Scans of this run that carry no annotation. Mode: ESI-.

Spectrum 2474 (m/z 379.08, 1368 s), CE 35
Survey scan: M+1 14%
mz,intensity
161.055,999
178.997,540
264.935,83
280.999,386
282.307,123
287.026,109
288.924,81
289.963,491
300.920,141
307.271,76
319.382,100
333.066,582
334.952,195
341.229,264

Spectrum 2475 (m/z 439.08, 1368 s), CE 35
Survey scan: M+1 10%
mz,intensity
161.051,315
231.106,302
280.941,514
348.922,676
354.967,999
379.089,848
392.669,720
393.400,272
395.342,674
421.036,849

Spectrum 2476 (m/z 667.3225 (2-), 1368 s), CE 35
mz,intensity
284.260,154
510.080,187
569.065,126
570.341,203
635.077,304
643.610,999
646.977,199
649.779,197
652.533,88
658.516,938
659.134,129
1014.596,311
1015.627,134
1032.803,146

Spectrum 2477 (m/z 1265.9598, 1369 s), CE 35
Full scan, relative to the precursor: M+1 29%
mz,intensity
1106.026,999
1232.435,45

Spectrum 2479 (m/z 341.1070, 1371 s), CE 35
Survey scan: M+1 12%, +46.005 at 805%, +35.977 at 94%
mz,intensity
118.925,116
160.900,660
179.085,104
219.015,296
221.254,151
280.838,78
295.087,999
295.837,294
297.069,411
305.181,152
312.862,409
323.086,879

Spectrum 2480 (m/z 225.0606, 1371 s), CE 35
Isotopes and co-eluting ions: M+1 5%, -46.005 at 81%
mz,intensity
82.881,14
162.832,14
164.959,12
168.073,14
179.052,999
180.914,15
184.838,11
195.141,15
205.023,10
207.060,135

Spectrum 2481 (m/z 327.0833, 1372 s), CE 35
mz,intensity
139.035,23
164.920,144
207.080,120
241.033,190
256.967,15
259.008,55
283.049,28
309.191,999

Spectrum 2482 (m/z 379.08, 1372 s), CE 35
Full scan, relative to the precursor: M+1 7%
mz,intensity
143.150,47
160.990,999
161.953,58
178.988,811
281.209,120
332.831,305
335.045,331
341.078,192
343.118,131

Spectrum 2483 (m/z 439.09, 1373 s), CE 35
mz,intensity
252.888,536
273.930,273
318.964,290
340.246,163
347.363,184
358.855,142
368.225,474
371.074,309
379.195,543
393.318,329
395.121,999
409.001,312
416.665,322
421.174,164

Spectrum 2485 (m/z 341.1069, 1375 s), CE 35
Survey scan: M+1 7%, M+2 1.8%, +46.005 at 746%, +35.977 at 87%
mz,intensity
101.043,354
160.967,999
178.988,562
194.850,179
198.889,440
233.099,331
253.155,251
259.070,210
275.230,787
295.108,798
297.338,237
298.096,429
323.051,500
331.656,218

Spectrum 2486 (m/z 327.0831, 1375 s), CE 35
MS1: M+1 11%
mz,intensity
96.898,15
138.960,24
164.986,185
207.105,176
241.039,213
259.049,39
309.127,999

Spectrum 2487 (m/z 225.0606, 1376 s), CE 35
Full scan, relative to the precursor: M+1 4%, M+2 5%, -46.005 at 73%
mz,intensity
151.162,11
153.143,19
161.027,12
164.982,18
178.981,999
180.806,23
207.017,65

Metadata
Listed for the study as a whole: food metagenome, blank sample
Instrument: LTQ-FT (Thermo Fisher Scientific)
Sample: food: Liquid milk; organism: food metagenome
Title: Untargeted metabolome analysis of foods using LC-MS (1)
